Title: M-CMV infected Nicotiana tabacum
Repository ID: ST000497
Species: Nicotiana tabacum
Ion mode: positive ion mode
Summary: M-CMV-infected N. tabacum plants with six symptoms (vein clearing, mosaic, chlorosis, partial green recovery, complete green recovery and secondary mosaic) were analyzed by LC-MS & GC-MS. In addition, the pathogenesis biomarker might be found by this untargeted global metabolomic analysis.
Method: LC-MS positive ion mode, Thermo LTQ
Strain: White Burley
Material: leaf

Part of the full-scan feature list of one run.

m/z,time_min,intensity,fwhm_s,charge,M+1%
346.2,2.08,6.6e4,2,-,-
218.1,2.08,2.9e4,2,-,-
121.0,2.08,1.7e4,14,-,-
295.8,2.10,3.3e4,6,-,-
238.1,2.10,2.8e4,2,-,-
261.1,2.10,2.6e4,3,-,-
643.6,2.10,2.0e4,3,1,38
462.2,2.10,1.8e4,2,-,-
319.3,2.10,1.8e4,2,-,-
234.0,2.10,5.1e4,3,-,-
293.3,2.11,2.2e4,2,-,-
422.1,2.12,5.1e4,2,-,-
384.3,2.12,4.5e4,2,-,-
266.1,2.12,2.2e4,5,-,-
385.2,2.12,4.8e4,2,1,20
296.1,2.12,4.3e4,5,1,34
214.2,2.12,2.2e4,3,-,-
282.1,2.12,1.5e4,2,-,-
257.1,2.13,3.4e4,3,-,-
252.1,2.14,6.9e4,2,-,-
166.1,2.14,6.3e4,2,-,-
332.1,2.14,3.8e4,2,-,-
235.2,2.14,2.4e4,4,-,-
227.1,2.14,1.4e4,4,-,-
364.3,2.14,1.4e4,2,-,-
351.5,2.14,1.3e4,2,-,-
212.0,2.15,4.0e4,2,-,-
230.1,2.15,3.0e4,3,-,-
228.2,2.15,1.7e4,2,-,-
247.1,2.16,4.0e4,2,-,-
208.1,2.18,3.0e4,3,-,-
165.1,2.19,2.1e4,19,-,-
80.2,2.19,1.7e4,6,-,-
322.8,2.19,1.6e4,2,-,-
253.2,2.19,4.8e4,2,1,23
186.1,2.20,6.5e4,4,-,-
354.1,2.20,1.3e4,2,-,-
294.2,2.21,2.7e4,2,-,-
146.1,2.21,2.7e4,9,-,-
423.5,2.21,1.9e4,6,1,46
599.5,2.22,3.1e4,2,-,-
300.4,2.23,6.7e4,2,-,-
307.2,2.23,3.7e4,4,-,-
231.3,2.23,3.4e4,2,-,-
324.1,2.23,1.4e4,12,-,-
477.4,2.23,1.4e4,3,-,-
483.3,2.23,1.3e4,3,1,51
688.5,2.23,1.3e4,3,-,-
438.3,2.24,6.1e4,2,-,-
306.1,2.24,5.5e4,2,-,-
439.2,2.24,3.6e4,2,-,-
351.5,2.24,1.4e4,10,-,-
392.2,2.25,3.9e4,2,-,-
223.1,2.25,2.0e4,2,-,-
370.1,2.25,4.6e4,1,-,-
341.0,2.25,2.0e4,2,-,-
518.1,2.25,1.9e4,2,1,50
682.3,2.25,1.4e4,2,-,-
515.2,2.25,1.4e4,3,-,-
488.1,2.26,6.8e4,2,1,34
890.2,2.26,6.0e4,2,-,-
441.0,2.26,4.4e4,2,1,32
417.5,2.26,4.3e4,3,-,-
496.0,2.26,2.8e4,2,-,-
82.3,2.26,1.9e4,4,-,-
647.1,2.26,1.8e4,2,-,-
681.4,2.26,1.7e4,2,-,-
683.5,2.26,1.5e4,2,-,-
503.3,2.26,1.4e4,3,-,-
684.3,2.26,1.3e4,2,-,-
487.7,2.27,4.9e4,3,-,-
486.8,2.27,2.2e4,3,-,-
517.3,2.27,1.7e4,2,-,-
472.2,2.27,1.7e4,7,-,-
208.1,2.27,4.7e4,2,-,-
414.2,2.27,3.1e4,2,1,40
413.4,2.27,1.5e4,5,-,-
477.4,2.28,1.8e4,4,-,-
237.2,2.28,1.7e4,2,-,-
385.3,2.28,1.3e4,3,-,-
227.2,2.29,1.7e4,3,-,-
284.1,2.29,3.4e4,2,-,-
267.3,2.29,1.9e4,2,-,-
337.6,2.29,1.7e4,2,-,-
298.1,2.30,5.7e4,2,1,23
338.2,2.30,4.9e4,2,1,18
192.1,2.30,2.6e4,3,-,-
342.2,2.30,1.7e4,3,-,-
289.2,2.30,1.7e4,3,-,-
256.2,2.31,5.2e4,2,-,-
274.2,2.32,1.5e4,3,-,-
433.3,2.32,1.4e4,2,1,46
297.0,2.32,1.3e4,15,-,-
295.3,2.33,5.8e4,3,-,-
456.3,2.33,1.5e4,2,1,42
442.0,2.34,3.4e4,2,1,33
550.4,2.34,2.6e4,2,1,19
882.6,2.34,1.4e4,2,1,25
177.1,2.35,1.3e4,12,-,-
392.3,2.35,7.1e4,2,1,19
